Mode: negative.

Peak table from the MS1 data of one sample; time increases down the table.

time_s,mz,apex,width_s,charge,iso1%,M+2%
2161,1401.524,5.6e3,11,1,65,-
2161,1401.187,5.1e3,13,1,83,-
2161,1436.182,4.3e3,11,3,220,-
2161,1174.529,4.0e3,16,1,83,-
2161,1408.850,2.5e3,11,-,-,-
2161,1384.506,2.4e3,8,1,113,-
2161,1460.523,2.3e3,16,-,-,-
2161,668.254,2.2e3,106,-,-,-
2161,1390.506,2.1e3,14,1,67,-
2161,1060.537,1.9e3,8,-,-,-
2161,1374.854,1.7e3,16,3,204,-
2163,1074.514,1.2e4,11,1,52,-
2163,1386.185,8.4e3,11,1,39,-
2163,1385.852,7.5e3,11,1,82,-
2163,1401.860,4.8e3,14,1,61,-
2163,1378.190,4.8e3,16,3,195,-
2163,1393.864,3.2e3,14,3,135,-
2163,1460.181,2.6e3,9,-,-,-
2163,1480.228,2.5e3,9,-,-,-
2163,1370.171,2.4e3,11,3,147,-
2163,221.963,1.9e3,103,-,-,-
2163,1443.844,1.6e3,11,3,156,-
2163,406.062,1.5e3,73,-,-,-
2163,1373.847,1.3e3,16,3,134,-
2165,393.065,1.2e3,9,-,-,-
2167,697.145,2.1e3,18,-,-,-
2167,501.198,1.9e3,18,-,-,-
2167,804.301,1.9e3,13,-,-,-
2169,411.203,1.0e4,16,1,22,-
2169,523.180,5.5e3,20,1,27,-
2169,675.163,3.6e3,23,1,44,70
2169,1209.560,2.6e3,9,-,-,-
2169,1255.569,2.5e3,9,-,-,-
2169,591.168,1.6e3,14,-,-,-
2169,384.079,1.3e3,85,-,-,-
2172,455.193,1.4e4,20,1,21,-
2172,462.911,3.7e3,106,-,-,-
2174,1257.581,5.5e3,15,-,-,-
2174,1125.538,3.0e3,15,-,-,-
2174,491.215,2.9e3,12,-,-,-
2174,1213.678,2.9e3,93,-,-,-
2174,571.270,1.9e3,15,2,85,-
2174,1212.578,1.7e3,31,-,-,-
2174,1233.518,1.2e3,13,-,-,-
2177,1165.531,1.4e4,15,-,-,-
2177,1163.516,1.1e4,10,1,61,-
2177,1051.536,8.1e3,17,1,48,15
2177,1049.521,8.0e3,10,1,44,-
2177,931.255,8.0e3,13,1,51,-
2177,1271.504,6.1e3,13,1,47,-
2177,1087.512,3.0e3,15,-,-,-
2177,548.774,2.9e3,15,2,60,-
2177,547.765,2.5e3,7,-,-,-
2177,1085.498,2.4e3,13,-,-,-
2177,1269.494,2.2e3,10,1,98,-
2177,1136.667,1.7e3,27,-,-,-
2177,829.323,1.5e3,99,-,-,-
2179,547.183,1.1e4,20,1,25,-
2179,1373.632,7.0e3,13,1,78,38
2179,766.310,6.9e3,13,2,83,-
2179,1108.558,6.2e3,15,1,49,-
2179,1088.532,5.7e3,10,1,49,29
2179,1166.511,4.0e3,15,1,31,-
2179,727.301,2.9e3,10,-,-,-
2179,820.799,2.2e3,13,-,-,-
2179,863.357,1.8e3,18,-,-,-
2179,569.165,1.6e3,29,-,-,-
2182,1227.571,1.2e4,13,1,59,26
2182,686.309,7.1e3,13,2,64,-
2182,907.292,5.2e3,15,1,50,-
2182,819.298,4.5e3,13,1,80,-
2182,709.814,3.1e3,10,-,-,-
2182,728.387,2.4e3,100,-,-,-
2182,693.280,2.2e3,13,-,-,-
2182,591.058,1.2e3,92,-,-,-
2184,753.228,5.3e3,15,1,38,-
2184,740.331,3.0e3,17,2,70,-
2184,1287.590,2.1e3,12,-,-,-
2184,746.268,1.9e3,15,2,76,-
2184,967.313,1.6e3,18,-,-,-
2184,1065.516,1.5e3,10,-,-,-
2184,1320.660,1.4e3,20,-,-,-
2187,666.294,5.0e3,10,2,65,-
2187,653.304,3.3e3,10,-,-,-
2190,220.959,1.8e4,41,-,-,-
2190,1262.617,4.6e3,14,-,-,-
2190,1329.599,1.3e3,10,-,-,-
2192,174.956,1.4e3,9,-,-,-
2194,1213.592,8.5e3,14,1,52,56
2194,207.060,5.5e3,132,-,-,-
2194,422.611,3.1e3,13,-,-,-
2194,1148.700,3.0e3,103,-,-,-
2194,1214.682,2.1e3,84,-,-,-
2194,1065.189,1.8e3,9,-,-,-
2196,959.211,5.7e3,12,-,-,-
2197,1100.687,3.8e3,12,-,-,-
2197,661.406,3.6e3,36,-,-,-
2197,437.667,3.4e3,5,-,-,-
2199,1147.698,1.3e4,105,-,-,-
2199,1098.508,1.2e4,10,1,93,-
2199,1188.548,7.3e3,11,-,-,-
2199,1280.501,7.1e3,11,-,-,-
2199,1077.371,6.6e3,11,-,-,-
2199,1181.446,4.0e3,13,-,-,-
2199,1077.835,4.0e3,9,-,-,-
2199,1077.289,3.2e3,8,3,247,-
2200,1274.481,1.5e4,9,1,53,-
2200,1176.461,1.3e4,13,1,57,41
2200,269.137,1.3e4,9,-,-,-
2200,1077.668,1.0e4,7,-,-,-
2200,1175.454,1.0e4,10,-,-,-
2200,1118.545,9.6e3,7,-,-,-
2200,625.255,9.0e3,10,2,84,-
2200,1252.410,5.6e3,12,-,-,-
2200,1188.449,4.3e3,7,-,-,-
2200,1078.701,4.3e3,11,-,-,-
2200,1076.915,4.1e3,8,2,157,-
2200,1076.203,4.0e3,9,-,-,-
2202,381.514,1.6e4,9,3,40,-
2202,1184.453,9.2e3,13,1,65,94
2202,1137.455,8.6e3,11,-,-,-
2202,1106.545,7.9e3,9,-,-,-
2202,1076.772,6.3e3,10,1,57,-
2202,1099.683,5.2e3,21,-,-,-
2203,1180.441,5.5e3,16,-,-,-
2206,1214.594,9.2e3,10,-,-,-
2206,570.070,4.8e3,22,-,-,-
2208,1236.480,1.0e4,14,1,64,-
2209,660.400,1.8e4,529,-,-,-
2209,602.277,1.7e4,12,2,58,-
2209,1153.544,1.5e4,12,1,44,-
2209,479.120,1.4e4,13,-,-,-
2209,433.115,1.1e4,12,-,-,-
2209,401.522,1.1e4,11,-,-,-
2209,284.143,7.9e3,8,-,-,-
2209,1188.512,7.7e3,12,-,-,-
2209,1136.338,3.4e3,12,3,190,-
2210,1439.661,1.5e4,9,1,68,-
2210,652.296,6.1e3,12,-,-,-
2210,1137.680,5.6e3,12,-,-,-
2210,1248.563,5.2e3,12,-,-,-
2210,162.954,4.8e3,87,-,-,-
2212,1378.510,1.4e4,11,1,77,81
2212,1196.506,9.0e3,11,-,-,-
2212,1137.707,6.3e3,9,-,-,-
2212,1135.665,3.7e3,8,-,-,-
2213,1158.537,1.0e4,9,1,67,-
2213,1334.500,7.4e3,12,-,-,-
2213,833.362,3.4e3,27,-,-,-
2217,728.273,3.6e3,15,-,-,-
2218,697.214,5.5e3,158,-,-,-
2220,1127.558,1.0e4,12,-,-,-
2222,1320.657,2.5e3,17,-,-,-
2223,1208.485,7.8e3,12,1,75,43
2223,1108.702,7.0e3,10,-,-,-
2223,1150.576,6.6e3,8,-,-,-
2223,1130.540,6.4e3,12,1,88,-
2223,1108.671,6.3e3,14,-,-,-
2223,1216.480,5.7e3,10,-,-,-
2223,1109.730,4.5e3,6,-,-,-
2223,1108.408,3.0e3,12,1,85,-
2225,588.278,1.5e4,10,2,62,-
2225,1411.666,1.5e4,12,1,89,33
2225,1125.548,1.1e4,12,-,-,-
2225,1160.528,8.6e3,10,1,63,38
2225,392.190,8.0e3,10,-,-,-
2225,1109.652,5.6e3,12,-,-,-
2225,277.144,5.2e3,8,-,-,-
2225,1214.681,3.9e3,36,-,-,-
2225,1260.513,3.4e3,10,1,96,-
2227,1192.521,1.7e4,10,1,62,-
2227,1350.512,1.6e4,12,1,53,80
2227,1405.657,9.8e3,13,1,68,-
2227,877.335,5.0e3,36,-,-,-
2227,1220.573,4.9e3,10,1,64,-
2227,1207.479,4.0e3,10,-,-,-
2227,661.406,3.0e3,32,-,-,-
2227,728.388,2.7e3,18,-,-,-
2227,1109.818,2.2e3,12,-,-,-
2228,725.326,1.5e4,13,2,70,-
2228,921.271,6.8e3,9,1,45,-
2230,1158.539,4.9e3,8,1,66,-
2230,1359.655,4.2e3,11,-,-,-
2230,379.144,2.7e3,18,-,-,-
2232,286.950,9.4e3,24,-,-,-
2232,160.957,7.7e3,39,-,-,-
2232,349.106,4.5e3,11,-,-,-
2232,348.920,3.0e3,13,-,-,-
2232,835.360,2.5e3,9,-,-,-
2232,395.112,2.3e3,8,-,-,-
2234,288.947,6.1e3,13,-,-,-
2234,222.956,3.3e3,22,-,-,-
2234,266.965,3.1e3,9,-,-,-
2236,264.968,6.2e3,13,-,-,-
2236,861.215,4.6e3,11,-,-,-
2236,1403.648,3.5e3,9,-,-,-
2236,1099.686,3.0e3,16,-,-,-
2236,440.930,2.4e3,9,-,-,-
2236,668.251,1.9e3,13,-,-,-
2238,1211.598,1.0e4,5,-,-,-
2238,649.367,2.8e3,7,-,-,-
2239,1137.518,1.4e4,6,1,86,-
2239,1106.545,6.7e3,7,-,-,-
2239,705.246,3.8e3,9,-,-,-
2241,382.186,1.3e4,7,-,-,-
2241,1143.474,1.3e4,7,-,-,-
2242,1186.468,1.3e4,13,-,-,-
2242,1177.469,1.3e4,6,-,-,-
2242,626.265,1.2e4,7,-,-,-
2242,1124.586,8.9e3,6,-,-,-
2243,1078.270,1.8e4,30,2,124,-
2243,1146.463,1.5e4,12,-,-,-
2245,1078.957,1.6e4,24,-,-,-
2246,1078.241,1.7e4,32,-,-,-
2247,1078.159,1.5e4,29,-,-,-
2247,1076.549,9.7e3,9,-,-,-
2249,1078.985,1.1e4,32,-,-,-
2250,1079.271,1.2e4,29,-,-,-
2251,1078.019,1.6e4,27,-,-,-
2251,360.525,1.4e4,24,-,-,-
2251,1079.069,1.3e4,24,-,-,-
2251,1078.131,1.3e4,19,1,86,-
2251,1079.214,1.2e4,20,2,137,-
2253,1078.074,1.2e4,16,-,-,-
2254,223.485,1.7e4,12,-,-,-
2257,1137.556,1.6e4,20,-,-,-
2258,1078.873,1.5e4,31,-,-,-
2258,1076.554,1.3e4,13,-,-,-
2259,1079.155,9.6e3,17,-,-,-
2259,1080.411,9.4e3,13,-,-,-
2261,1078.186,1.4e4,29,-,-,-
2261,1078.902,1.3e4,31,-,-,-
2261,1078.048,1.2e4,24,-,-,-
2262,1078.103,1.5e4,25,-,-,-
2262,1079.238,7.6e3,12,-,-,-
2263,1077.937,1.4e4,13,1,75,-
2265,1143.472,1.5e4,16,-,-,-
2265,1179.483,1.4e4,14,-,-,-
2266,1177.469,1.3e4,16,-,-,-
2267,1100.533,1.8e4,20,-,-,-
2267,1121.565,8.8e3,12,-,-,-
2267,1064.313,8.5e3,10,-,-,-
2269,627.264,1.3e4,18,-,-,-
2270,626.264,1.6e4,16,-,-,-
2270,1186.471,1.5e4,16,-,-,-
2270,382.186,1.4e4,10,-,-,-
2270,534.264,7.7e3,8,-,-,-
2270,1102.535,5.2e3,8,-,-,-
2270,1079.959,3.9e3,8,-,-,-
2272,1276.498,1.4e4,8,-,-,-
2272,1190.565,1.3e4,8,-,-,-
2274,1164.518,5.6e3,5,-,-,-
2278,447.225,1.1e4,13,-,-,-
2278,796.336,6.9e3,7,-,-,-
2278,1359.195,3.3e3,9,-,-,-
2279,1359.858,6.8e3,15,-,-,-
2279,1360.190,6.6e3,9,1,39,-
2279,1343.853,6.0e3,7,3,226,-
2279,162.954,5.5e3,16,-,-,-
2279,1360.523,4.8e3,9,-,-,-
2279,1110.563,4.3e3,21,-,-,-
2279,174.956,2.0e3,132,-,-,-
2281,1176.547,3.3e3,12,-,-,-
2283,795.238,1.2e4,11,1,40,13
2283,725.828,3.0e3,20,-,-,-
2283,1375.650,2.4e3,8,-,-,-
2283,1136.666,2.4e3,100,1,66,-
2285,1144.522,1.4e4,12,1,52,-
2285,726.333,8.7e3,12,2,78,-
2285,1250.499,3.7e3,9,1,82,-
2285,710.320,2.8e3,9,-,-,-
2285,1361.666,2.4e3,11,-,-,-
2285,563.235,2.2e3,12,-,-,-
2285,538.267,2.1e3,9,-,-,-
2285,572.851,1.9e3,19,2,66,-
2287,1329.642,5.0e3,9,1,57,-
2287,1030.526,2.0e3,14,-,-,-
2287,1066.503,2.0e3,12,-,-,-
2287,180.973,1.4e3,19,-,-,-
2289,394.108,1.2e4,316,-,-,-
2289,689.305,6.2e3,16,-,-,-
2289,1129.569,3.0e3,13,-,-,-
2294,266.965,3.7e3,309,-,-,-
2294,991.315,2.8e3,8,-,-,-
2294,1384.874,1.2e3,15,-,-,-
2296,701.305,6.1e3,19,1,40,-
2296,264.968,5.1e3,309,-,-,-
2298,1007.233,8.4e3,12,1,35,-
2298,965.502,6.2e3,10,1,39,-
2298,1090.550,5.3e3,27,1,44,19
2298,825.183,3.4e3,16,1,54,-
2298,867.299,1.5e3,21,-,-,-
2298,825.372,1.4e3,12,-,-,-
2300,955.211,1.4e4,12,1,41,12
2300,1174.364,1.0e4,12,1,53,19
2300,1113.212,6.6e3,12,1,48,80
2300,933.176,5.8e3,12,1,41,74
2300,905.177,5.7e3,12,1,39,109
2300,929.216,4.9e3,12,1,44,61
2300,469.625,3.8e3,12,-,-,-
2300,888.245,3.6e3,14,-,-,-
2300,887.172,3.2e3,12,-,-,-
2300,924.170,3.0e3,12,1,65,-
2300,923.219,2.8e3,12,-,-,-
2300,206.314,2.8e3,12,-,-,-
2300,847.234,2.5e3,10,-,-,-
2300,961.227,2.4e3,16,-,-,-
2300,932.171,2.3e3,10,-,-,-
2300,1067.206,2.3e3,10,-,-,-
2300,1001.216,2.2e3,10,-,-,-
2300,915.220,2.1e3,12,-,-,-
2300,1069.204,1.7e3,14,-,-,-
2300,909.210,1.6e3,10,-,-,-
2300,889.172,1.4e3,10,-,-,-
2302,207.060,6.8e3,229,-,-,-
2302,825.292,6.0e3,10,-,-,-
2302,823.235,3.2e3,12,1,52,-
2302,221.963,2.0e3,212,-,-,-
2304,162.954,4.7e3,57,-,-,-
2304,1275.631,4.2e3,15,1,54,-
2304,242.944,1.8e3,289,-,-,-
2306,1229.625,5.6e3,10,1,57,-
2306,395.112,2.6e3,308,-,-,-
2306,975.320,1.9e3,12,-,-,-
2306,180.973,1.5e3,189,-,-,-
2308,1125.542,1.5e4,10,1,56,27
2308,1331.662,6.4e3,10,1,62,-
2308,923.288,4.5e3,14,1,36,-
2308,711.329,4.5e3,10,2,77,-
2308,1377.666,2.4e3,8,-,-,-
2308,645.279,2.0e3,12,-,-,-
2308,1193.531,1.8e3,8,-,-,-
2308,248.961,1.3e3,287,-,-,-
2310,1222.505,1.8e4,13,1,64,89
2310,524.270,1.3e4,13,2,52,-
2310,1002.533,1.2e4,13,1,53,17
2310,1184.515,8.4e3,13,1,54,20
2310,1178.498,5.3e3,13,1,61,-
2310,1082.460,3.7e3,10,-,-,-
2310,1106.497,3.7e3,13,-,-,-
2310,1099.686,3.6e3,324,-,-,-
2310,1084.459,3.4e3,13,-,-,-
2310,1290.493,2.9e3,13,-,-,-
2310,1110.461,2.9e3,8,-,-,-
2310,947.288,2.6e3,10,-,-,-
2310,1071.526,2.0e3,11,-,-,-
2310,1112.461,1.9e3,9,-,-,-
2310,1161.554,1.4e3,23,-,-,-
2312,1038.510,9.9e3,13,1,51,49
2312,349.518,5.2e3,13,3,51,-
2312,282.114,3.1e3,21,-,-,-
2312,707.242,2.9e3,12,-,-,-
2312,1351.644,2.9e3,11,-,-,-
2312,1292.495,2.4e3,11,-,-,-
2312,445.245,1.9e3,14,-,-,-
2312,1148.465,1.8e3,16,-,-,-
2312,1319.658,1.7e3,278,1,76,-
2312,1137.660,1.2e3,40,-,-,-
2314,659.304,1.8e4,10,2,63,-
2314,1273.614,1.1e4,12,1,72,-
2314,1227.608,1.0e4,12,1,57,-
2314,739.324,5.4e3,12,2,67,-
2314,724.318,4.8e3,12,2,62,-
2314,1357.636,3.2e3,8,1,63,-
2314,613.298,2.9e3,14,2,63,-
2314,693.300,2.8e3,10,-,-,-
2314,1387.647,2.1e3,10,1,70,-
2314,222.765,1.7e3,28,-,-,-
2322,784.452,4.2e3,13,1,38,-
2322,587.283,2.1e3,11,-,-,-
2325,1092.566,1.2e4,16,1,60,20
2325,427.162,3.3e3,13,-,-,-
2325,1160.555,1.9e3,13,-,-,-
2325,384.080,1.3e3,291,-,-,-
2325,691.321,1.2e3,11,-,-,-
2327,863.360,9.2e3,14,1,41,14
2327,1243.606,5.0e3,11,1,68,28
2327,440.929,3.5e3,308,-,-,-
2327,1197.602,2.0e3,14,1,60,-
2327,943.218,1.4e3,11,-,-,-
2327,931.349,1.4e3,11,-,-,-
2327,531.152,1.3e3,19,-,-,-
2330,493.230,8.4e3,14,1,25,-
2330,1329.642,6.0e3,11,1,66,70
2330,1375.649,3.5e3,11,1,90,46
2330,710.320,3.0e3,11,-,-,-
2330,561.217,1.5e3,14,-,-,-
2333,595.241,5.8e3,14,1,37,-
2333,711.328,2.8e3,13,2,80,-
2333,438.932,2.7e3,291,1,26,-
2333,691.265,1.2e3,19,-,-,-
2336,894.348,7.3e3,11,2,84,-
2336,931.459,5.6e3,13,1,45,-
2336,563.236,1.5e3,13,-,-,-
2338,1015.274,3.2e3,11,-,-,-
2338,991.314,2.1e3,11,-,-,-
2338,919.291,1.7e3,11,-,-,-
2338,1118.543,1.4e3,16,-,-,-
2338,314.950,1.2e3,291,-,-,-
2341,916.495,2.7e3,11,1,55,-
